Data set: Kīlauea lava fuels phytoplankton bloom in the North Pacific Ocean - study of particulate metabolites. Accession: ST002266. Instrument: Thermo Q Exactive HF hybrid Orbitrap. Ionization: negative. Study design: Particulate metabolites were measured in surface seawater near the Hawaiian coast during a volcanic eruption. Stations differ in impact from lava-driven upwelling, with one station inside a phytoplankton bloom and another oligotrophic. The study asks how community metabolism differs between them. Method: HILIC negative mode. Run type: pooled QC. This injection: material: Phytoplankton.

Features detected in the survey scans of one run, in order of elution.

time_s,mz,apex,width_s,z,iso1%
975,161.9794,6.1e4,7,-,-
976,252.9213,1.7e5,88,-,-
977,61.0170,1.6e5,6,-,-
977,140.9647,8.8e4,63,-,-
978,60.9668,1.5e5,36,-,-
979,134.9597,1.5e5,43,-,-
979,98.0236,8.3e4,23,-,-
979,256.2366,7.8e4,6,-,-
979,199.1698,5.5e4,8,-,-
980,61.0041,1.5e5,28,-,-
980,108.9364,1.1e5,52,-,-
981,60.8694,3.1e5,6,-,-
982,195.9055,1.5e5,43,-,-
982,136.8908,1.3e5,55,-,-
982,228.0702,7.1e4,7,-,-
983,150.9497,1.2e5,22,-,-
984,143.9148,1.6e5,32,-,-
985,184.0069,1.8e5,36,-,-
985,165.0186,6.6e4,12,-,-
985,171.1384,8.0e4,23,-,-
985,156.9957,7.9e4,9,-,-
987,60.8694,3.3e5,4,-,-
987,60.9746,1.2e5,18,-,-
988,130.9827,1.1e5,42,-,-
991,118.9259,1.6e5,51,-,-
991,174.9406,9.1e4,6,-,-
992,60.9475,1.9e5,30,-,-
993,138.0187,1.1e5,15,-,-
994,99.9246,3.4e5,61,-,-
994,60.8694,2.7e5,8,-,-
994,214.0801,2.4e5,51,-,-
994,61.0101,1.1e5,21,-,-
994,109.9409,5.7e4,5,-,-
995,61.9980,1.1e5,19,-,-
996,199.1700,6.1e4,13,-,-
997,61.0360,1.2e5,14,-,-
997,61.0036,1.1e5,18,-,-
997,89.0233,9.2e4,23,-,-
998,132.0558,2.9e5,4,-,-
998,91.0290,2.8e5,5,-,-
998,316.8908,7.0e4,16,-,-
999,98.0237,7.0e4,13,-,-
1000,61.0093,1.4e5,42,-,-
1000,60.9753,9.1e4,8,-,-
1001,149.9618,1.3e5,42,-,-
1001,212.8345,8.6e4,10,-,-
1001,135.9816,7.3e4,9,-,-
1002,218.9697,8.9e4,12,-,-
1006,214.0815,2.4e5,11,-,-
1006,136.0507,7.7e4,7,-,-
1007,60.9571,1.7e5,14,-,-
1008,268.8991,8.6e4,21,-,-
1008,107.9331,5.7e4,17,-,-
1009,195.9312,9.0e4,9,-,-
1010,83.0239,3.5e5,5,-,-
1010,109.0397,2.7e5,9,-,-
1010,132.0558,1.3e5,12,-,-
1011,61.0086,1.0e5,6,-,-
1011,140.9647,9.0e4,33,-,-
1011,60.9788,8.1e4,6,-,-
1012,157.0117,7.8e4,10,-,-
1013,60.9565,2.2e5,18,-,-
1013,350.8672,8.7e4,13,-,-
1014,94.9631,1.0e5,61,-,-
1014,120.9538,6.5e4,6,-,-
1015,125.8991,3.5e5,62,-,-
1015,227.6988,1.2e5,34,-,-
1016,108.9364,9.2e4,4,-,-
1016,79.9562,7.3e4,13,-,-
1017,60.9800,1.3e5,17,-,-
1019,101.0233,1.2e5,13,-,-
1019,60.9667,9.7e4,19,-,-
1020,138.0187,5.9e4,9,-,-
1021,268.8990,8.9e4,11,-,-
1021,254.9186,7.4e4,9,-,-
1021,223.7981,5.4e4,6,-,-
1022,60.9571,1.6e5,10,-,-
1023,214.8324,1.2e5,35,-,-
1024,85.0283,7.2e4,5,-,-
1024,165.0187,5.3e4,4,-,-
1025,560.8769,9.5e4,22,-,-
1025,129.0912,7.4e4,13,-,-
1026,60.8694,3.5e5,16,-,-
1026,61.0169,1.1e5,9,-,-
1028,212.8345,1.1e5,12,-,-
1029,60.9475,1.4e5,13,-,-
1029,61.0090,1.1e5,47,-,-
1029,270.0662,7.0e4,21,-,-
1030,350.8675,7.0e4,6,-,-
1030,120.9538,5.9e4,7,-,-
1032,227.6957,1.4e5,32,-,-
1032,174.9405,1.1e5,60,-,-
1033,164.9386,6.7e4,10,-,-
1033,103.0390,5.5e4,11,-,-
1033,89.0233,7.9e4,19,-,-
1033,107.9331,6.7e4,11,-,-
1034,98.0236,7.4e4,18,-,-
1034,87.0076,7.2e4,24,-,-
1035,133.0174,6.4e4,7,-,-
1036,61.0097,9.6e4,8,-,-
